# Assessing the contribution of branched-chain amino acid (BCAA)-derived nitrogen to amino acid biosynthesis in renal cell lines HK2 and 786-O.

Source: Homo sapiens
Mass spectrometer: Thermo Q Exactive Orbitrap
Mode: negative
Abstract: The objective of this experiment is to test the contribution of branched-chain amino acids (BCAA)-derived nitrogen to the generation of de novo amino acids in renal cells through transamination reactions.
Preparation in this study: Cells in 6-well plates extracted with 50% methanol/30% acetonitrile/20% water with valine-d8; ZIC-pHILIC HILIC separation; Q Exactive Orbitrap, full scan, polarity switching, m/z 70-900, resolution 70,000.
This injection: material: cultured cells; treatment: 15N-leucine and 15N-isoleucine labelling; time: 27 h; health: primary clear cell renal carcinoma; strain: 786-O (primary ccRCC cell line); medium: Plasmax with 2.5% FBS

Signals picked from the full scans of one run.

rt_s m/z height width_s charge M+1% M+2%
1052 431.867 3.2e5 14 - - -
1052 180.960 3.1e5 11 - - -
1052 134.973 2.9e5 11 - - -
1052 165.973 2.8e5 12 - - -
1052 244.962 2.8e5 10 - - -
1052 258.908 2.5e5 13 - - -
1052 321.914 1.4e5 16 - - -
1052 390.378 1.3e5 9 - - -
1052 257.921 1.2e5 13 - - -
1052 352.893 1.1e5 18 - - -
1052 704.763 9.5e4 8 - - -
1054 560.315 7.7e5 9 2 95 -
1054 621.813 5.0e5 11 - - -
1054 462.867 4.6e5 15 - - -
1054 388.886 4.1e5 11 - - -
1054 580.310 4.0e5 8 2 64 -
1054 663.804 3.8e5 9 - - -
1054 323.904 3.7e5 10 - - -
1054 359.891 3.2e5 9 - - -
1054 396.860 2.8e5 9 - - -
1054 315.401 2.6e5 14 - - -
1054 180.970 1.5e5 19 - - -
1054 311.929 1.4e5 14 - - -
1054 716.786 1.2e5 9 - - -
1054 545.817 1.1e5 10 - - -
1054 91.996 1.0e5 13 - - -
1055 182.988 8.1e5 27 - - -
1055 188.930 6.7e5 14 - - -
1055 609.788 4.9e5 13 - - -
1055 122.970 3.5e5 18 - - -
1055 128.980 3.3e5 15 - - -
1055 184.958 3.2e5 19 - - -
1055 534.813 2.5e5 10 - - -
1055 271.937 2.4e5 10 - - -
1055 180.926 1.5e5 15 - - -
1056 101.989 8.2e5 27 - - -
1056 587.795 7.8e5 10 - - -
1056 746.742 7.0e5 5 - - -
1056 228.957 6.4e5 19 - - -
1056 662.772 6.2e5 9 - - -
1056 208.953 4.7e5 16 - - -
1056 356.374 4.5e5 12 - - -
1056 187.955 3.8e5 14 - - -
1056 651.782 2.9e5 5 - - -
1056 694.262 2.8e5 8 - - -
1056 138.998 2.5e5 6 - - -
1056 379.888 1.4e5 16 - - -
1056 286.889 1.2e5 16 - - -
1057 693.758 7.9e5 9 - - -
1057 162.968 6.1e5 7 - - -
1057 681.751 5.9e5 7 - - -
1057 409.355 5.7e5 9 - - -
1057 168.961 5.3e5 23 - - -
1057 253.926 2.3e5 24 - - -
1057 629.799 2.3e5 6 - - -
1057 169.849 7.6e4 5 - - -
1059 575.786 7.2e5 8 - - -
1059 648.764 5.2e5 9 - - -
1059 376.370 4.5e5 12 - - -
1059 670.759 3.0e5 12 - - -
1059 712.750 2.8e5 12 - - -
1059 228.964 2.4e5 10 - - -
1059 142.982 2.1e5 22 - - -
1059 288.886 2.1e5 31 - - -
1059 617.776 1.2e5 12 - - -
1060 469.822 6.4e5 9 - - -
1060 465.833 5.4e5 8 - - -
1060 392.880 4.2e5 10 - - -
1060 432.872 4.1e5 9 - - -
1060 595.782 4.1e5 9 - - -
1060 418.856 3.7e5 14 - - -
1060 701.747 3.2e5 5 - - -
1060 505.826 3.1e5 9 - - -
1060 481.807 2.7e5 13 - - -
1060 478.840 2.5e5 14 - - -
1060 498.844 2.4e5 12 - - -
1060 728.723 2.4e5 9 - - -
1060 571.797 2.3e5 8 - - -
1060 656.751 2.1e5 8 - - -
1060 180.960 2.1e5 8 - - -
1060 514.816 1.8e5 9 - - -
1061 302.890 7.1e5 10 - - -
1061 286.915 4.7e5 13 - - -
1061 684.735 4.4e5 10 - - -
1061 636.756 3.3e5 10 - - -
1061 583.773 3.3e5 6 - - -
1061 484.829 3.0e5 13 - - -
1061 372.859 3.0e5 8 - - -
1061 584.805 2.7e5 10 - - -
1061 686.733 2.3e5 4 - - -
1061 709.734 2.2e5 6 - - -
1061 100.975 2.2e5 22 - - -
1061 399.862 2.0e5 9 - - -
1063 371.846 4.9e5 12 - - -
1063 187.933 4.8e5 17 - - -
1063 540.776 4.5e5 9 - - -
1063 378.864 3.8e5 12 - - -
1063 391.842 3.6e5 8 - - -
1063 405.847 2.9e5 10 - - -
1063 580.769 2.8e5 9 - - -
